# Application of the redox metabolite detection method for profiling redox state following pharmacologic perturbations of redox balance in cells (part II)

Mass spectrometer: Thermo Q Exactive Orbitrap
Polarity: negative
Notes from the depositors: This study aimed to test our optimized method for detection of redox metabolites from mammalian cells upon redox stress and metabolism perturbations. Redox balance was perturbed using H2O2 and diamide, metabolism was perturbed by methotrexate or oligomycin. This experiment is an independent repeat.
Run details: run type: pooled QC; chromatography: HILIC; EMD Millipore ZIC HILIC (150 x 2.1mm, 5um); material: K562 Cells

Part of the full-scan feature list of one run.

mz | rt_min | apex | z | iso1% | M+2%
549.059 | 9.44 | 5.0e5 | 1 | 13 | -
478.069 | 9.44 | 3.6e5 | - | - | -
393.014 | 9.46 | 1.5e5 | 1 | 13 | 12
501.217 | 9.46 | 9.3e4 | 1 | 26 | -
566.041 | 9.46 | 6.4e4 | 1 | 35 | -
173.009 | 9.47 | 7.9e5 | - | - | -
535.027 | 9.47 | 6.9e5 | - | - | -
261.073 | 9.47 | 4.9e5 | 1 | 4 | -
253.002 | 9.47 | 4.9e5 | - | - | -
391.033 | 9.47 | 4.4e5 | - | - | -
234.992 | 9.47 | 3.5e5 | - | - | -
458.082 | 9.47 | 3.0e5 | - | - | -
487.201 | 9.47 | 2.7e5 | 1 | 11 | -
603.084 | 9.49 | 2.3e5 | 1 | 16 | 8
663.154 | 9.49 | 1.0e5 | 1 | 26 | -
225.099 | 9.49 | 8.8e4 | - | - | -
520.036 | 9.49 | 8.6e4 | - | - | -
685.138 | 9.49 | 7.9e4 | - | - | -
372.032 | 9.49 | 6.1e4 | - | - | -
197.007 | 9.51 | 8.7e5 | - | - | -
207.015 | 9.51 | 6.8e5 | - | - | -
565.037 | 9.51 | 6.1e5 | - | - | -
389.014 | 9.51 | 2.7e5 | - | - | -
530.091 | 9.51 | 2.1e5 | - | - | -
698.182 | 9.51 | 1.8e5 | - | - | -
571.055 | 9.51 | 1.8e5 | 1 | 12 | -
529.087 | 9.53 | 2.4e5 | - | - | -
182.009 | 9.54 | 8.2e5 | - | - | -
375.038 | 9.54 | 2.5e5 | - | - | -
573.032 | 9.54 | 2.4e5 | 1 | 11 | -
536.030 | 9.54 | 2.2e5 | - | - | -
379.070 | 9.54 | 2.1e5 | - | - | -
389.004 | 9.54 | 1.9e5 | - | - | -
361.047 | 9.54 | 1.8e5 | - | - | -
393.049 | 9.54 | 1.7e5 | - | - | -
233.155 | 9.54 | 1.5e5 | - | - | -
386.113 | 9.54 | 1.4e5 | - | - | -
297.883 | 9.54 | 1.2e5 | - | - | -
412.063 | 9.54 | 1.2e5 | - | - | -
397.131 | 9.56 | 2.4e5 | 1 | 6 | -
639.155 | 9.56 | 6.1e4 | - | - | -
148.033 | 9.58 | 2.4e5 | - | - | -
293.176 | 9.58 | 2.1e5 | - | - | -
235.122 | 9.58 | 1.6e5 | - | - | -
346.057 | 9.58 | 1.4e5 | - | - | -
364.992 | 9.58 | 1.3e5 | - | - | -
324.094 | 9.58 | 1.1e5 | - | - | -
295.885 | 9.58 | 1.0e5 | - | - | -
550.118 | 9.58 | 1.0e5 | - | - | -
337.042 | 9.58 | 9.9e4 | - | - | -
537.022 | 9.58 | 8.7e4 | - | - | -
389.050 | 9.58 | 8.4e4 | - | - | -
483.106 | 9.60 | 3.2e5 | 1 | 11 | -
690.174 | 9.60 | 2.4e5 | 1 | 35 | 9
349.042 | 9.60 | 9.3e4 | - | - | -
138.020 | 9.62 | 4.5e5 | - | - | -
369.057 | 9.62 | 3.2e5 | - | - | -
396.999 | 9.62 | 2.4e5 | - | - | -
309.019 | 9.62 | 2.1e5 | 1 | 6 | -
213.017 | 9.62 | 2.1e5 | - | - | -
305.052 | 9.62 | 1.6e5 | - | - | -
339.058 | 9.62 | 1.6e5 | - | - | -
328.128 | 9.62 | 1.4e5 | - | - | -
115.040 | 9.62 | 1.3e5 | - | - | -
556.107 | 9.62 | 1.2e5 | - | - | -
74.991 | 9.62 | 1.0e5 | - | - | -
250.093 | 9.62 | 8.8e4 | - | - | -
275.013 | 9.62 | 8.7e4 | - | - | -
341.052 | 9.63 | 8.4e5 | 1 | 25 | -
717.193 | 9.65 | 7.9e5 | - | - | -
287.102 | 9.65 | 4.6e5 | - | - | -
900.260 | 9.65 | 3.3e5 | - | - | -
573.149 | 9.65 | 2.9e5 | 1 | 8 | -
122.033 | 9.65 | 2.6e5 | - | - | -
98.967 | 9.65 | 2.1e5 | - | - | -
251.052 | 9.65 | 1.6e5 | - | - | -
245.056 | 9.65 | 1.5e5 | - | - | -
374.086 | 9.65 | 1.5e5 | - | - | -
380.074 | 9.65 | 1.5e5 | - | - | -
106.996 | 9.65 | 1.1e5 | - | - | -
383.047 | 9.65 | 9.2e4 | - | - | -
238.017 | 9.65 | 9.1e4 | - | - | -
366.069 | 9.65 | 8.1e4 | - | - | -
229.060 | 9.65 | 7.4e4 | - | - | -
239.140 | 9.65 | 7.1e4 | - | - | -
273.086 | 9.65 | 6.6e4 | - | - | -
307.114 | 9.65 | 6.5e4 | - | - | -
337.094 | 9.67 | 4.8e5 | 1 | 14 | -
146.040 | 9.69 | 9.4e5 | - | - | -
365.126 | 9.69 | 8.2e5 | 1 | 15 | -
174.032 | 9.69 | 7.4e5 | - | - | -
154.062 | 9.69 | 7.0e5 | - | - | -
397.116 | 9.69 | 5.5e5 | 1 | 5 | -
218.036 | 9.69 | 5.4e5 | - | - | -
505.145 | 9.69 | 4.5e5 | 1 | 24 | -
146.054 | 9.69 | 4.0e5 | - | - | -
123.993 | 9.69 | 3.9e5 | - | - | -
307.074 | 9.69 | 3.4e5 | 1 | 3 | -
257.091 | 9.69 | 2.7e5 | - | - | -
724.226 | 9.69 | 2.6e5 | - | - | -
344.061 | 9.69 | 2.4e5 | - | - | -
322.078 | 9.69 | 2.0e5 | - | - | -
185.969 | 9.69 | 2.0e5 | - | - | -
229.959 | 9.69 | 1.8e5 | - | - | -
445.092 | 9.69 | 1.7e5 | - | - | -
314.113 | 9.69 | 1.3e5 | - | - | -
185.112 | 9.69 | 1.3e5 | - | - | -
353.054 | 9.69 | 1.2e5 | - | - | -
449.108 | 9.69 | 1.2e5 | - | - | -
250.145 | 9.69 | 1.1e5 | - | - | -
223.029 | 9.69 | 9.7e4 | - | - | -
269.249 | 9.69 | 8.3e4 | - | - | -
514.111 | 9.69 | 7.7e4 | - | - | -
239.060 | 9.69 | 7.5e4 | - | - | -
515.142 | 9.69 | 7.4e4 | - | - | -
697.209 | 9.69 | 6.6e4 | - | - | -
379.090 | 9.69 | 6.3e4 | - | - | -
695.248 | 9.71 | 6.9e5 | 1 | 25 | 5
688.215 | 9.71 | 5.9e5 | 1 | 27 | 5
306.051 | 9.71 | 1.9e5 | - | - | -
338.073 | 9.71 | 9.6e4 | - | - | -
168.028 | 9.72 | 9.2e5 | - | - | -
167.035 | 9.72 | 5.8e5 | - | - | -
147.043 | 9.72 | 5.4e5 | - | - | -
152.060 | 9.72 | 5.4e5 | - | - | -
226.049 | 9.72 | 4.7e5 | - | - | -
200.069 | 9.72 | 3.5e5 | - | - | -
199.171 | 9.72 | 2.8e5 | - | - | -
98.974 | 9.72 | 2.7e5 | - | - | -
659.234 | 9.72 | 2.5e5 | - | - | -
220.033 | 9.72 | 2.3e5 | - | - | -
173.980 | 9.72 | 2.3e5 | - | - | -
228.064 | 9.72 | 2.1e5 | - | - | -
96.973 | 9.72 | 1.9e5 | - | - | -
878.316 | 9.72 | 1.8e5 | - | - | -
81.046 | 9.72 | 1.8e5 | - | - | -
244.072 | 9.72 | 1.6e5 | - | - | -
357.155 | 9.72 | 1.5e5 | - | - | -
512.179 | 9.72 | 1.5e5 | - | - | -
294.052 | 9.72 | 1.3e5 | - | - | -
202.004 | 9.72 | 1.1e5 | - | - | -
312.086 | 9.72 | 1.1e5 | - | - | -
169.047 | 9.72 | 1.1e5 | - | - | -
242.080 | 9.72 | 1.1e5 | - | - | -
534.160 | 9.72 | 9.1e4 | - | - | -
307.986 | 9.72 | 7.2e4 | - | - | -
293.100 | 9.72 | 6.8e4 | - | - | -
476.165 | 9.72 | 6.6e4 | - | - | -
315.082 | 9.74 | 4.6e5 | 1 | 4 | -
357.108 | 9.74 | 1.4e5 | - | - | -
156.030 | 9.76 | 9.1e5 | - | - | -
131.083 | 9.76 | 8.4e5 | - | - | -
112.040 | 9.76 | 5.3e5 | - | - | -
131.054 | 9.76 | 3.7e5 | - | - | -
351.094 | 9.76 | 3.6e5 | 1 | 5 | -
175.036 | 9.76 | 3.6e5 | - | - | -
514.138 | 9.76 | 3.2e5 | - | - | -
533.139 | 9.76 | 2.6e5 | 1 | 6 | -
130.087 | 9.76 | 2.5e5 | - | - | -
275.014 | 9.76 | 1.1e5 | - | - | -
226.018 | 9.76 | 1.1e5 | - | - | -
339.201 | 9.76 | 8.9e4 | - | - | -
388.094 | 9.76 | 7.6e4 | - | - | -
337.041 | 9.76 | 6.8e4 | - | - | -
174.089 | 9.79 | 6.6e5 | - | - | -
114.056 | 9.79 | 3.5e5 | - | - | -
220.179 | 9.79 | 3.0e5 | - | - | -
241.218 | 9.79 | 1.1e5 | - | - | -
235.170 | 9.79 | 1.1e5 | - | - | -
331.046 | 9.79 | 1.0e5 | - | - | -
660.238 | 9.79 | 7.5e4 | - | - | -
379.069 | 9.79 | 6.9e4 | - | - | -
343.076 | 9.79 | 6.4e4 | - | - | -
239.140 | 9.79 | 6.4e4 | - | - | -
233.155 | 9.81 | 1.7e5 | - | - | -
869.194 | 9.83 | 3.5e5 | - | - | -
481.040 | 9.83 | 3.3e5 | 2 | 56 | -
381.543 | 9.83 | 2.6e5 | - | - | -
301.066 | 9.83 | 1.2e5 | - | - | -
334.126 | 9.83 | 1.1e5 | - | - | -
342.055 | 9.83 | 9.8e4 | - | - | -
247.094 | 9.83 | 6.3e4 | - | - | -
366.069 | 9.83 | 6.1e4 | - | - | -
335.017 | 9.83 | 5.9e4 | - | - | -
294.180 | 9.83 | 5.7e4 | - | - | -
267.072 | 9.87 | 7.5e5 | 1 | 7 | -
160.062 | 9.87 | 3.7e5 | - | - | -
286.051 | 9.87 | 2.4e5 | - | - | -
369.057 | 9.87 | 2.3e5 | - | - | -
526.040 | 9.87 | 1.8e5 | - | - | -
300.049 | 9.87 | 1.8e5 | - | - | -
393.049 | 9.87 | 1.5e5 | - | - | -
454.572 | 9.87 | 1.4e5 | - | - | -
343.092 | 9.87 | 1.4e5 | - | - | -
342.557 | 9.87 | 1.3e5 | - | - | -
491.129 | 9.87 | 1.2e5 | - | - | -
76.238 | 9.87 | 1.0e5 | - | - | -
151.994 | 9.87 | 1.0e5 | - | - | -
284.054 | 9.87 | 9.8e4 | - | - | -
76.237 | 9.87 | 9.3e4 | - | - | -
